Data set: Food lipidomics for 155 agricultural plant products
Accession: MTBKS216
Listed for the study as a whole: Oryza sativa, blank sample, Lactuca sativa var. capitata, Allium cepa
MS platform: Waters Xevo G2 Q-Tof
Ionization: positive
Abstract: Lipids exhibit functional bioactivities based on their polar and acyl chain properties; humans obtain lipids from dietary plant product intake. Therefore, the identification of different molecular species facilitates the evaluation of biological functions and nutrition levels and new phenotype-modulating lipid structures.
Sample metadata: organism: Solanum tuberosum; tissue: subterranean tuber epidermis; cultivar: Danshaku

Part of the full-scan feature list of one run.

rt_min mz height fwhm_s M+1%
6.34 908.724 5.8e2 5 -
6.34 1030.792 4.4e2 6 -
6.34 931.745 4.0e2 8 -
6.34 619.530 3.1e2 8 -
6.34 824.697 3.0e2 6 -
6.34 616.523 2.6e2 5 -
6.36 1445.215 9.6e2 6 -
6.36 712.486 7.7e2 9 47
6.36 586.496 7.1e2 4 -
6.36 1196.979 6.9e2 7 -
6.36 848.723 5.3e2 10 -
6.36 588.416 4.6e2 8 -
6.36 691.512 4.4e2 7 -
6.36 682.677 3.4e2 9 -
6.36 642.614 3.3e2 6 -
6.38 1076.848 7.1e2 7 -
6.38 930.730 5.1e2 5 -
6.38 1061.763 3.6e2 4 -
6.38 873.705 2.8e2 6 -
6.39 715.524 9.2e2 6 -
6.39 1057.828 9.2e2 5 -
6.39 690.499 6.1e2 5 -
6.39 884.752 5.3e2 5 -
6.39 1056.775 4.7e2 5 -
6.39 695.465 3.9e2 6 -
6.39 647.589 3.6e2 8 46
6.41 169.133 9.5e2 4 -
6.41 884.707 7.8e2 7 -
6.41 690.525 5.3e2 10 -
6.42 869.690 3.4e2 10 -
6.42 1029.769 3.1e2 3 -
6.43 851.674 6.8e2 4 -
6.43 724.697 6.3e2 1 50
6.43 756.564 2.7e2 4 -
6.44 886.751 6.4e2 3 -
6.44 183.148 5.0e2 10 -
6.44 427.382 4.6e2 2 -
6.44 835.232 4.1e2 3 32
6.44 151.121 4.0e2 4 -
6.44 856.702 3.8e2 4 -
6.44 856.674 6.8e2 2 -
6.44 691.510 5.9e2 2 -
6.44 710.634 4.9e2 1 -
6.44 886.775 4.4e2 4 -
6.44 759.584 2.8e2 3 -
6.45 171.149 7.4e2 2 -
6.45 724.663 6.6e2 2 -
6.45 149.933 4.9e2 1 -
6.45 833.225 3.1e2 3 -
6.45 397.384 2.6e2 2 -
6.45 912.771 2.5e2 3 -
6.45 865.693 4.6e2 2 -
6.45 868.671 3.3e2 8 -
6.46 188.959 8.8e2 3 -
6.46 834.242 8.3e2 1 -
6.46 147.930 7.8e2 2 -
6.46 852.703 4.1e2 5 -
6.46 833.253 3.6e2 1 -
6.46 913.774 2.4e2 3 -
6.46 149.023 5.8e2 9 -
6.46 647.448 4.4e2 2 -
6.46 537.515 4.0e2 3 -
6.46 718.542 3.5e2 4 -
6.46 712.506 3.4e2 1 -
6.46 847.734 9.7e2 1 -
6.46 149.929 7.7e2 5 -
6.46 857.693 6.5e2 9 -
6.46 190.956 5.5e2 7 -
6.46 647.471 3.8e2 3 -
6.47 715.510 4.3e2 3 -
6.47 688.494 3.9e2 10 -
6.47 929.760 3.5e2 4 -
6.47 128.107 2.9e2 21 -
6.47 757.565 2.7e2 2 -
6.47 170.129 1.0e3 3 -
6.47 900.755 4.4e2 3 -
6.47 648.462 3.8e2 3 -
6.47 780.547 3.5e2 11 -
6.47 155.118 3.1e2 12 -
6.47 170.153 2.7e2 3 -
6.47 156.139 2.4e2 2 -
6.48 886.739 5.7e2 5 -
6.48 887.756 4.4e2 8 -
6.48 714.519 3.9e2 2 -
6.48 914.744 2.6e2 3 -
6.49 847.709 4.6e2 5 -
6.50 1447.948 6.1e2 3 -
6.50 338.338 5.4e2 9 -
6.50 1050.801 4.9e2 6 -
6.50 712.498 4.4e2 6 -
6.50 864.702 3.2e2 7 -
6.51 645.559 9.8e2 6 -
6.51 619.544 9.0e2 6 -
6.51 1051.829 7.2e2 4 31
6.51 660.559 7.1e2 7 49
6.51 1445.935 6.5e2 6 -
6.51 1445.222 4.4e2 6 -
6.51 633.588 4.3e2 7 -
6.53 714.510 8.4e2 9 -
6.53 1466.014 3.9e2 5 -
6.53 188.962 3.5e2 5 -
6.53 670.608 3.4e2 4 -
6.55 618.526 8.0e2 6 -
6.55 609.491 7.3e2 7 -
6.55 772.284 7.2e2 5 77
6.55 171.149 6.5e2 9 -
6.55 720.619 3.5e2 6 -
6.55 706.619 2.7e2 7 -
6.55 695.652 2.6e2 7 -
6.57 169.135 8.9e2 7 -
6.57 856.652 7.3e2 7 -
6.57 911.730 4.7e2 6 -
6.57 780.560 4.4e2 7 -
6.57 151.124 3.8e2 11 -
6.57 195.066 2.7e2 6 -
6.58 191.104 6.7e2 5 -
6.58 614.526 4.9e2 8 -
6.58 896.705 3.9e2 5 -
6.58 615.527 3.3e2 3 -
6.58 125.109 2.4e2 4 -
6.59 878.705 4.3e2 3 -
6.59 1033.808 3.9e2 4 -
6.59 128.106 3.8e2 14 -
6.59 697.682 3.2e2 6 -
6.59 784.587 3.0e2 12 -
6.60 910.750 5.6e2 8 -
6.60 660.606 5.3e2 4 -
6.60 867.673 5.1e2 5 -
6.60 786.604 4.1e2 4 -
6.60 183.148 3.3e2 11 -
6.61 756.558 4.8e2 6 -
6.61 691.515 3.8e2 11 -
6.61 392.290 3.3e2 12 -
6.61 716.513 2.8e2 3 -
6.62 398.390 8.2e2 5 13
6.62 430.317 5.4e2 5 -
6.62 696.697 5.0e2 5 -
6.63 696.688 5.2e2 3 -
6.63 881.645 5.2e2 6 -
6.63 875.767 3.1e2 6 -
6.63 575.515 2.7e2 6 -
6.64 884.687 6.5e2 5 -
6.64 867.711 4.4e2 5 -
6.64 913.737 4.1e2 3 -
6.64 427.386 3.8e2 5 -
6.64 191.070 2.6e2 7 -
6.65 1058.821 8.0e2 3 71
6.65 888.764 7.6e2 5 -
6.65 740.706 4.8e2 3 -
6.65 930.784 4.4e2 3 -
6.65 149.025 4.2e2 5 -
6.65 911.755 4.1e2 5 -
6.65 934.778 3.9e2 5 -
6.65 183.143 3.4e2 5 -
6.65 872.642 2.9e2 3 -
6.66 716.528 5.0e2 4 -
6.66 889.781 3.8e2 5 -
6.66 691.527 3.7e2 4 -
6.67 398.371 5.6e2 5 -
6.67 881.672 5.3e2 3 -
6.67 782.564 4.5e2 3 -
6.67 879.689 4.2e2 4 -
6.67 1060.867 2.5e2 4 -
6.69 714.503 8.3e2 9 -
6.69 759.579 5.4e2 3 -
6.69 886.721 4.3e2 4 -
6.69 695.461 3.1e2 5 -
6.69 188.961 4.9e2 2 -
6.69 885.706 4.3e2 3 -
6.69 875.735 4.3e2 4 -
6.69 167.035 4.1e2 13 -
6.69 872.744 4.9e2 2 -
6.69 190.956 3.8e2 1 -
6.69 898.765 2.9e2 2 -
6.69 708.682 2.6e2 2 -
6.70 884.730 7.8e2 4 -
6.70 719.489 4.3e2 2 -
6.70 295.228 3.3e2 3 -
6.70 782.581 3.1e2 2 -
6.70 1471.961 3.0e2 2 -
6.71 1462.961 5.7e2 1 -
6.71 301.214 4.3e2 3 -
6.71 780.553 3.2e2 2 -
6.71 749.614 3.0e2 2 -
6.71 149.024 6.3e2 7 -
6.71 397.377 4.1e2 2 -
6.72 910.744 3.7e2 2 -
6.72 885.743 3.6e2 1 -
6.72 147.933 6.8e2 3 -
6.72 688.485 4.9e2 4 -
6.73 758.564 8.8e2 2 -
6.73 1448.970 4.0e2 4 45
6.73 871.687 3.5e2 2 44
6.73 171.148 6.0e2 3 -
6.73 673.482 3.3e2 3 -
6.73 942.798 2.6e2 3 -
6.73 147.930 8.7e2 8 -
6.73 870.712 6.6e2 3 -
6.74 911.767 3.7e2 2 -
6.74 713.506 3.2e2 2 -
